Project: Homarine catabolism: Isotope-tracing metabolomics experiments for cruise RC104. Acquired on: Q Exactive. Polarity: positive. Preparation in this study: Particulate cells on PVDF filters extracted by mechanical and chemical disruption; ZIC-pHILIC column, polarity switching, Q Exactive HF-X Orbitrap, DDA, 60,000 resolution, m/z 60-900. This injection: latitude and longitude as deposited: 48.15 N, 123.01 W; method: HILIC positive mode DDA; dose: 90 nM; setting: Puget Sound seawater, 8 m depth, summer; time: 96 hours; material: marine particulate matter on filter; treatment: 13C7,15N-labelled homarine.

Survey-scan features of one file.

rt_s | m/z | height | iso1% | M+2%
604 | 187.144 | 2.5e4 | - | -
604 | 83.066 | 1.8e4 | - | -
604 | 86.084 | 1.3e4 | - | -
604 | 738.036 | 1.2e4 | - | -
605 | 165.054 | 4.4e4 | - | -
605 | 161.100 | 3.0e4 | - | -
605 | 106.053 | 1.9e4 | - | -
605 | 99.056 | 1.8e4 | - | -
605 | 83.056 | 1.7e4 | - | -
605 | 130.050 | 1.2e4 | - | -
606 | 174.043 | 5.8e4 | - | -
606 | 141.067 | 2.0e4 | - | -
606 | 829.104 | 1.9e4 | - | -
606 | 733.044 | 1.5e4 | - | -
608 | 573.036 | 1.9e4 | - | -
609 | 761.010 | 8.1e4 | - | -
609 | 190.144 | 8.1e4 | - | -
609 | 575.033 | 3.8e4 | - | -
609 | 735.040 | 2.6e4 | - | -
609 | 207.073 | 1.5e4 | - | -
610 | 763.007 | 4.4e4 | - | -
610 | 82.538 | 3.5e4 | - | -
610 | 135.157 | 3.4e4 | - | -
610 | 164.117 | 3.1e4 | - | -
610 | 831.101 | 2.9e4 | - | -
610 | 722.015 | 2.9e4 | - | -
610 | 139.123 | 2.6e4 | - | -
610 | 168.954 | 2.1e4 | - | -
610 | 383.997 | 1.9e4 | - | -
610 | 550.561 | 1.7e4 | - | -
611 | 75.056 | 3.1e4 | - | -
611 | 91.055 | 2.0e4 | - | -
611 | 245.113 | 1.4e4 | - | -
612 | 833.098 | 3.4e4 | - | -
612 | 88.022 | 2.9e4 | - | -
612 | 183.084 | 2.7e4 | - | -
612 | 178.122 | 2.5e4 | - | -
612 | 123.674 | 1.9e4 | - | -
613 | 179.073 | 6.6e4 | - | -
613 | 95.050 | 4.1e4 | - | -
613 | 261.144 | 2.4e4 | - | -
615 | 114.055 | 6.4e4 | - | -
615 | 73.029 | 5.8e4 | - | -
615 | 61.011 | 4.3e4 | - | -
615 | 139.042 | 2.6e4 | - | -
615 | 94.544 | 2.3e4 | - | -
616 | 345.176 | 6.8e4 | - | -
616 | 135.064 | 6.3e4 | - | -
616 | 134.964 | 5.3e4 | - | -
616 | 163.109 | 5.2e4 | - | -
616 | 716.024 | 4.7e4 | - | -
616 | 823.066 | 4.0e4 | - | -
616 | 62.019 | 3.6e4 | - | -
616 | 65.023 | 1.7e4 | - | -
617 | 182.023 | 2.8e4 | - | -
617 | 574.035 | 2.5e4 | - | -
617 | 835.095 | 2.3e4 | - | -
617 | 177.087 | 2.3e4 | - | -
617 | 577.030 | 2.3e4 | - | -
617 | 123.651 | 1.6e4 | - | -
618 | 135.024 | 3.8e4 | - | -
618 | 135.069 | 3.6e4 | - | -
618 | 90.061 | 3.2e4 | - | -
618 | 127.050 | 2.2e4 | - | -
618 | 273.015 | 2.1e4 | - | -
619 | 129.056 | 6.2e4 | - | -
619 | 718.021 | 5.2e4 | - | -
619 | 714.027 | 3.1e4 | - | -
619 | 367.547 | 2.6e4 | - | -
619 | 573.035 | 2.5e4 | - | -
621 | 610.055 | 4.8e4 | - | -
621 | 580.557 | 3.5e4 | - | -
621 | 872.574 | 2.7e4 | - | -
621 | 135.022 | 2.5e4 | - | -
621 | 215.089 | 2.3e4 | - | -
622 | 141.067 | 3.7e4 | - | -
622 | 101.071 | 3.4e4 | - | -
622 | 235.213 | 3.4e4 | - | -
622 | 237.090 | 3.3e4 | - | -
622 | 132.076 | 3.0e4 | - | -
622 | 143.064 | 2.8e4 | - | -
622 | 128.687 | 2.6e4 | - | -
623 | 71.038 | 5.6e4 | - | -
623 | 148.112 | 3.0e4 | - | -
623 | 261.149 | 2.9e4 | - | -
623 | 737.037 | 1.8e4 | - | -
624 | 84.058 | 7.1e4 | - | -
624 | 340.122 | 6.3e4 | - | -
624 | 554.556 | 6.0e4 | - | -
624 | 132.070 | 5.8e4 | - | -
624 | 603.065 | 5.7e4 | - | -
624 | 166.053 | 5.5e4 | - | -
624 | 660.062 | 4.7e4 | - | -
624 | 240.156 | 3.0e4 | - | -
624 | 133.073 | 2.4e4 | - | -
624 | 738.036 | 2.1e4 | - | -
626 | 217.963 | 5.3e4 | - | -
626 | 658.065 | 4.4e4 | - | -
626 | 274.187 | 2.9e4 | - | -
626 | 226.159 | 2.1e4 | - | -
626 | 825.063 | 2.1e4 | - | -
626 | 240.162 | 2.0e4 | - | -
626 | 309.551 | 1.9e4 | - | -
626 | 185.128 | 1.6e4 | - | -
626 | 181.999 | 1.5e4 | - | -
626 | 162.095 | 1.5e4 | - | -
627 | 127.073 | 1.8e4 | - | -
627 | 664.056 | 1.7e4 | - | -
628 | 144.065 | 7.1e4 | - | -
628 | 720.018 | 3.9e4 | - | -
628 | 217.107 | 2.3e4 | - | -
628 | 277.199 | 1.8e4 | - | -
630 | 720.054 | 7.3e4 | - | -
630 | 553.557 | 5.5e4 | - | -
630 | 135.130 | 4.8e4 | - | -
630 | 93.041 | 3.2e4 | - | -
630 | 248.124 | 3.0e4 | - | -
630 | 161.107 | 2.4e4 | - | -
630 | 505.048 | 1.9e4 | - | -
630 | 131.060 | 1.5e4 | - | -
631 | 723.051 | 7.7e4 | - | -
631 | 819.071 | 5.3e4 | - | -
631 | 84.058 | 4.9e4 | - | -
631 | 821.069 | 4.5e4 | - | -
631 | 760.027 | 2.5e4 | - | -
631 | 165.147 | 1.9e4 | - | -
631 | 147.091 | 1.8e4 | - | -
632 | 158.028 | 3.0e4 | - | -
632 | 739.100 | 2.5e4 | - | -
632 | 167.154 | 2.2e4 | - | -
632 | 135.084 | 1.3e4 | - | -
634 | 204.123 | 3.5e4 | - | -
635 | 173.059 | 6.2e4 | - | -
635 | 277.089 | 4.4e4 | - | -
635 | 656.068 | 3.4e4 | - | -
635 | 526.553 | 1.8e4 | - | -
635 | 557.551 | 1.5e4 | - | -
635 | 213.981 | 1.1e4 | - | -
636 | 713.565 | 6.1e4 | - | -
636 | 75.045 | 4.8e4 | - | -
636 | 178.122 | 4.1e4 | - | -
636 | 105.090 | 4.1e4 | - | -
636 | 165.058 | 4.1e4 | - | -
636 | 151.042 | 3.7e4 | - | -
636 | 157.036 | 3.3e4 | - | -
636 | 95.049 | 2.4e4 | - | -
636 | 452.044 | 2.3e4 | - | -
636 | 80.050 | 1.2e4 | - | -
636 | 409.014 | 1.0e4 | - | -
637 | 141.000 | 5.9e4 | - | -
637 | 98.060 | 5.8e4 | - | -
637 | 204.086 | 3.5e4 | - | -
637 | 232.043 | 3.4e4 | - | -
637 | 109.029 | 1.9e4 | - | -
637 | 216.095 | 1.5e4 | - | -
637 | 170.031 | 1.5e4 | - | -
637 | 178.040 | 1.2e4 | - | -
638 | 91.039 | 7.7e4 | - | -
638 | 202.093 | 5.0e4 | - | -
638 | 708.072 | 4.7e4 | - | -
638 | 875.570 | 4.3e4 | - | -
638 | 871.575 | 3.4e4 | - | -
638 | 99.044 | 2.5e4 | - | -
638 | 201.090 | 2.0e4 | - | -
638 | 815.083 | 2.0e4 | - | -
638 | 237.097 | 1.6e4 | - | -
638 | 171.023 | 1.6e4 | - | -
638 | 273.130 | 1.3e4 | - | -
638 | 270.118 | 1.2e4 | - | -
638 | 246.181 | 1.2e4 | - | -
638 | 82.053 | 1.0e4 | - | -
640 | 313.053 | 7.8e4 | - | -
640 | 127.039 | 6.2e4 | - | -
640 | 315.050 | 4.0e4 | - | -
640 | 872.574 | 3.8e4 | - | -
640 | 817.074 | 3.7e4 | - | -
640 | 716.560 | 2.6e4 | - | -
640 | 264.084 | 2.4e4 | - | -
640 | 870.577 | 1.8e4 | - | -
640 | 266.159 | 1.7e4 | - | -
640 | 602.067 | 1.4e4 | - | -
640 | 183.086 | 1.1e4 | - | -
641 | 173.021 | 7.5e4 | - | -
641 | 389.056 | 6.6e4 | - | -
641 | 714.563 | 5.5e4 | - | -
641 | 495.062 | 3.6e4 | - | -
641 | 879.064 | 3.4e4 | - | -
641 | 363.552 | 3.2e4 | - | -
641 | 202.100 | 2.7e4 | - | -
641 | 601.017 | 2.2e4 | - | -
641 | 151.131 | 1.8e4 | - | -
642 | 274.137 | 3.9e4 | - | -
642 | 558.050 | 3.9e4 | - | -
642 | 471.556 | 3.0e4 | - | -
642 | 876.569 | 3.0e4 | - | -
642 | 422.547 | 2.4e4 | - | -
642 | 556.552 | 2.2e4 | - | -
642 | 115.039 | 1.4e4 | - | -
642 | 198.128 | 1.4e4 | - | -
642 | 112.076 | 1.4e4 | - | -
642 | 97.040 | 1.1e4 | - | -
642 | 170.026 | 9.9e3 | - | -
643 | 552.558 | 6.6e4 | - | -
643 | 366.548 | 6.3e4 | - | -
643 | 289.041 | 4.9e4 | - | -
643 | 84.058 | 3.5e4 | - | -
643 | 548.065 | 2.4e4 | - | -
643 | 722.051 | 1.9e4 | - | -
643 | 527.555 | 1.5e4 | - | -
645 | 124.041 | 8.0e4 | - | -
645 | 395.047 | 7.4e4 | - | -
645 | 392.051 | 5.3e4 | - | -
645 | 503.050 | 4.6e4 | - | -
645 | 551.559 | 4.3e4 | - | -
645 | 214.064 | 3.3e4 | - | -
645 | 73.035 | 2.3e4 | - | -
645 | 343.042 | 1.6e4 | - | -
645 | 526.556 | 1.5e4 | - | -
645 | 525.557 | 1.2e4 | - | -
645 | 415.557 | 1.2e4 | - | -
646 | 365.550 | 7.0e4 | - | -
646 | 416.556 | 4.6e4 | - | -
646 | 555.553 | 4.0e4 | - | -
646 | 449.048 | 3.5e4 | - | -
646 | 397.044 | 2.8e4 | - | -
646 | 611.053 | 2.6e4 | - | -
646 | 112.095 | 2.1e4 | - | -
646 | 215.089 | 2.1e4 | - | -
646 | 217.107 | 2.0e4 | - | -
646 | 880.062 | 1.7e4 | - | -
646 | 196.067 | 1.2e4 | - | -
647 | 310.549 | 6.0e4 | - | -
647 | 712.566 | 5.5e4 | - | -
647 | 472.554 | 3.5e4 | - | -
647 | 710.569 | 2.2e4 | - | -
647 | 868.081 | 1.8e4 | - | -
647 | 74.061 | 1.4e4 | - | -
649 | 442.059 | 8.1e4 | 47 | -
649 | 873.573 | 5.0e4 | 78 | -
649 | 314.544 | 4.6e4 | - | -
649 | 717.559 | 1.6e4 | - | -
649 | 446.552 | 1.6e4 | - | -
649 | 724.012 | 8.5e3 | - | -
650 | 549.064 | 8.2e4 | - | -
650 | 344.041 | 7.0e4 | - | -
650 | 364.551 | 5.7e4 | - | -
650 | 869.080 | 4.6e4 | - | -
650 | 421.548 | 4.4e4 | - | -
650 | 662.059 | 3.4e4 | - | -
650 | 473.553 | 2.9e4 | - | -
650 | 390.054 | 2.5e4 | - | -
650 | 242.222 | 2.3e4 | - | -
650 | 474.552 | 2.2e4 | - | -
650 | 877.567 | 1.6e4 | - | -
650 | 216.095 | 1.4e4 | - | -
650 | 419.051 | 1.3e4 | - | -
652 | 313.545 | 6.6e4 | - | -
652 | 367.547 | 3.4e4 | - | -
652 | 186.149 | 2.6e4 | - | -
652 | 470.558 | 2.1e4 | - | -
652 | 605.561 | 1.5e4 | - | -
652 | 180.037 | 1.3e4 | - | -
652 | 343.005 | 1.3e4 | - | -
652 | 234.108 | 1.3e4 | - | -
652 | 361.505 | 9.4e3 | - | -
653 | 450.047 | 7.2e4 | - | -
653 | 341.045 | 6.6e4 | - | -
653 | 339.547 | 1.4e4 | - | -
653 | 607.559 | 1.3e4 | - | -
653 | 745.091 | 1.1e4 | - | -
653 | 610.005 | 9.6e3 | - | -
653 | 327.963 | 8.8e3 | - | -
654 | 289.139 | 4.2e4 | - | -
654 | 199.961 | 1.9e4 | - | -
654 | 306.048 | 1.4e4 | - | -
654 | 604.563 | 1.3e4 | - | -
654 | 140.021 | 1.3e4 | - | -
655 | 157.170 | 2.3e4 | - | -
655 | 201.123 | 1.3e4 | - | -
655 | 73.085 | 1.2e4 | - | -
655 | 346.038 | 1.0e4 | - | -
657 | 715.561 | 4.2e4 | - | -
657 | 394.048 | 3.0e4 | - | -
657 | 189.123 | 2.0e4 | - | -
657 | 170.026 | 8.9e3 | - | -
658 | 186.054 | 3.8e4 | - | -
658 | 741.097 | 2.2e4 | - | -
658 | 130.086 | 2.0e4 | - | -
658 | 409.014 | 1.3e4 | - | -
658 | 815.080 | 1.3e4 | - | -
658 | 88.113 | 1.1e4 | - | -
659 | 202.107 | 1.7e4 | - | -
659 | 165.960 | 1.4e4 | - | -
659 | 725.048 | 1.4e4 | - | -
659 | 112.076 | 1.1e4 | - | -
661 | 95.049 | 2.5e4 | - | -
661 | 114.055 | 1.6e4 | - | -
661 | 228.207 | 1.4e4 | - | -
661 | 527.552 | 1.4e4 | - | -
661 | 193.133 | 1.3e4 | - | -
661 | 66.034 | 9.6e3 | - | -
662 | 103.051 | 3.9e4 | - | -
662 | 329.134 | 3.6e4 | - | -
662 | 251.111 | 2.2e4 | - | -
664 | 84.058 | 2.5e4 | - | -
664 | 206.987 | 2.1e4 | - | -
664 | 177.095 | 2.0e4 | - | -
664 | 175.123 | 1.4e4 | - | -
665 | 310.053 | 2.4e4 | - | -
665 | 253.182 | 2.3e4 | - | -
665 | 128.071 | 1.5e4 | - | -
665 | 183.996 | 1.4e4 | - | -
666 | 132.102 | 5.0e4 | - | -
666 | 278.140 | 3.3e4 | - | -
666 | 164.092 | 3.2e4 | - | -
666 | 326.031 | 1.3e4 | - | -
666 | 197.964 | 1.2e4 | - | -
666 | 252.070 | 1.0e4 | - | -
667 | 275.135 | 5.4e4 | - | -
667 | 220.118 | 3.6e4 | - | -
667 | 184.967 | 2.9e4 | - | -
667 | 143.154 | 2.1e4 | - | -
667 | 356.117 | 1.9e4 | - | -
667 | 259.128 | 1.7e4 | - | -
667 | 422.547 | 1.7e4 | - | -
667 | 598.022 | 1.4e4 | - | -
667 | 301.906 | 1.3e4 | - | -
667 | 194.070 | 1.3e4 | - | -
667 | 107.087 | 1.3e4 | - | -
667 | 176.111 | 1.0e4 | - | -
669 | 86.084 | 4.2e4 | - | -
669 | 346.054 | 1.9e4 | - | -
669 | 215.089 | 1.7e4 | - | -
669 | 125.071 | 1.4e4 | - | -
669 | 195.007 | 1.4e4 | - | -
669 | 290.937 | 1.2e4 | - | -
670 | 173.021 | 8.0e4 | - | -
670 | 234.989 | 2.8e4 | - | -
670 | 305.003 | 2.8e4 | - | -
670 | 269.039 | 2.7e4 | - | -
670 | 269.027 | 2.7e4 | - | -
670 | 763.023 | 1.3e4 | - | -
670 | 86.080 | 1.1e4 | - | -
671 | 301.134 | 1.8e4 | - | -
671 | 252.217 | 1.3e4 | - | -
671 | 216.096 | 1.2e4 | - | -
673 | 161.063 | 3.8e4 | - | -
673 | 84.058 | 3.2e4 | - | -
673 | 285.144 | 2.8e4 | - | -
673 | 169.093 | 2.8e4 | - | -
673 | 221.964 | 1.7e4 | - | -
673 | 107.071 | 1.3e4 | - | -
673 | 101.071 | 1.1e4 | - | -
674 | 112.076 | 1.5e4 | - | -
674 | 611.053 | 1.4e4 | - | -
674 | 785.077 | 9.5e3 | - | -
675 | 413.671 | 3.7e4 | - | -
675 | 217.118 | 3.6e4 | - | -
675 | 368.495 | 2.2e4 | - | -
675 | 260.986 | 1.6e4 | - | -
675 | 145.001 | 1.3e4 | - | -
675 | 360.506 | 1.3e4 | - | -
675 | 196.067 | 1.2e4 | - | -
676 | 180.073 | 4.8e4 | - | -
676 | 146.081 | 1.6e4 | - | -
676 | 501.003 | 1.5e4 | - | -
676 | 228.232 | 1.2e4 | - | -
678 | 197.010 | 3.4e4 | - | -
678 | 182.970 | 2.6e4 | - | -
678 | 359.508 | 2.5e4 | - | -
678 | 99.044 | 2.4e4 | - | -
678 | 288.940 | 2.3e4 | - | -
678 | 158.081 | 2.0e4 | - | -
678 | 182.987 | 1.8e4 | - | -
678 | 609.006 | 1.7e4 | - | -
678 | 162.128 | 1.3e4 | - | -
678 | 175.123 | 1.2e4 | - | -
679 | 367.497 | 2.3e4 | - | -
679 | 260.055 | 2.2e4 | - | -
679 | 212.020 | 2.0e4 | - | -
679 | 80.050 | 1.4e4 | - | -
679 | 91.042 | 1.1e4 | - | -
679 | 223.096 | 9.3e3 | - | -
680 | 174.988 | 2.6e4 | - | -
680 | 223.954 | 2.4e4 | - | -
680 | 259.147 | 1.5e4 | - | -
680 | 250.906 | 1.1e4 | - | -
682 | 145.133 | 3.9e4 | - | -
682 | 246.110 | 3.7e4 | - | -
682 | 185.987 | 3.7e4 | - | -
682 | 743.094 | 2.1e4 | - | -
682 | 238.983 | 1.9e4 | - | -
682 | 184.037 | 1.3e4 | - | -
682 | 745.092 | 1.0e4 | - | -
683 | 191.102 | 2.3e4 | - | -
683 | 171.994 | 2.2e4 | - | -
683 | 607.009 | 1.9e4 | - | -
683 | 872.575 | 1.6e4 | - | -
683 | 128.118 | 1.5e4 | - | -
683 | 215.089 | 1.4e4 | - | -
